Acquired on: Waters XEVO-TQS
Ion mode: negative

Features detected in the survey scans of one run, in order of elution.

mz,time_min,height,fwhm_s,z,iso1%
221.446,1.02,1.7e6,10,-,-
432.128,1.02,1.4e6,20,-,-
558.218,1.02,1.3e6,34,-,-
132.597,1.05,2.3e6,16,-,-
585.884,1.05,2.3e6,20,-,-
585.950,1.05,2.2e6,16,-,-
134.659,1.05,1.9e6,64,-,-
259.153,1.05,1.5e6,18,-,-
555.824,1.05,1.4e6,12,-,-
556.223,1.09,2.2e6,20,-,-
430.200,1.09,2.1e6,58,-,-
259.219,1.09,2.1e6,14,-,-
116.902,1.09,2.1e6,56,-,-
110.319,1.09,1.8e6,24,-,-
583.689,1.09,1.8e6,14,-,-
555.691,1.09,1.2e6,20,-,-
259.885,1.12,2.1e6,14,-,-
132.930,1.12,1.8e6,18,-,-
586.815,1.15,2.2e6,14,-,-
134.858,1.15,2.1e6,46,-,-
404.064,1.19,2.1e6,8,-,-
182.940,1.19,1.9e6,12,-,-
178.750,1.19,1.7e6,16,-,-
150.819,1.19,1.4e6,18,-,-
528.159,1.22,2.2e6,22,-,-
527.959,1.22,2.1e6,38,-,-
134.393,1.22,1.8e6,36,-,-
556.024,1.22,1.5e6,24,-,-
266.468,1.22,1.4e6,14,-,-
134.526,1.25,2.0e6,40,-,-
586.482,1.25,1.8e6,10,-,-
134.326,1.25,1.8e6,18,-,-
152.083,1.29,2.1e6,34,-,-
556.157,1.29,1.8e6,24,-,-
557.952,1.29,1.7e6,12,-,-
178.950,1.29,1.5e6,14,-,-
293.070,1.32,1.5e6,16,-,-
586.283,1.32,1.2e6,16,-,-
117.035,1.35,1.7e6,18,-,-
558.285,1.39,1.8e6,28,-,-
528.491,1.39,1.7e6,18,-,-
555.891,1.42,1.8e6,14,-,-
429.601,1.42,1.8e6,20,-,-
136.853,1.42,1.6e6,24,-,-
152.149,1.42,1.6e6,30,-,-
586.216,1.42,1.4e6,14,-,-
431.995,1.42,1.4e6,14,-,-
186.997,1.42,1.1e6,16,-,-
264.473,1.42,1.1e6,22,-,-
248.645,1.45,1.9e6,20,-,-
529.622,1.45,1.8e6,14,-,-
431.929,1.45,1.5e6,16,-,-
152.216,1.49,2.2e6,16,-,-
169.240,1.49,2.1e6,68,-,-
151.883,1.49,2.0e6,24,-,-
165.782,1.49,2.0e6,20,-,-
151.551,1.49,1.7e6,48,-,-
117.102,1.49,1.6e6,24,-,-
529.822,1.49,1.5e6,18,-,-
266.601,1.52,2.2e6,46,-,-
61.439,1.52,1.8e6,68,-,-
182.408,1.52,1.5e6,28,-,-
182.541,1.52,1.5e6,14,-,-
212.734,1.55,2.3e6,34,-,-
186.664,1.55,2.3e6,26,-,-
132.398,1.55,1.8e6,42,-,-
136.587,1.55,1.6e6,34,-,-
269.128,1.55,1.1e6,12,-,-
265.271,1.59,2.3e6,30,-,-
136.720,1.59,2.0e6,36,-,-
320.802,1.59,1.9e6,16,-,-
182.608,1.59,1.7e6,16,-,-
293.136,1.59,1.7e6,28,-,-
169.307,1.59,1.5e6,18,-,-
120.560,1.62,2.1e6,56,-,-
183.073,1.62,1.9e6,40,-,-
293.003,1.62,1.8e6,22,-,-
292.937,1.62,1.7e6,22,-,-
292.870,1.62,1.5e6,12,-,-
292.804,1.62,1.4e6,42,-,-
404.263,1.62,1.3e6,24,-,-
132.797,1.66,2.1e6,28,-,-
232.618,1.66,1.7e6,14,-,-
527.826,1.66,1.7e6,34,-,-
529.954,1.66,1.6e6,46,-,-
186.465,1.66,1.6e6,16,-,-
151.484,1.66,1.6e6,44,-,-
62.237,1.69,2.1e6,16,-,-
212.667,1.69,1.3e6,28,-,-
232.552,1.72,2.1e6,16,-,-
183.140,1.72,1.9e6,24,-,-
179.216,1.72,1.6e6,22,-,-
266.468,1.72,1.3e6,20,-,-
432.062,1.72,1.3e6,10,-,-
151.817,1.76,1.9e6,42,-,-
150.620,1.76,1.8e6,16,-,-
450.151,1.76,1.8e6,24,-,-
264.540,1.76,1.7e6,44,-,-
213.000,1.76,1.2e6,20,-,-
182.475,1.79,1.8e6,44,-,-
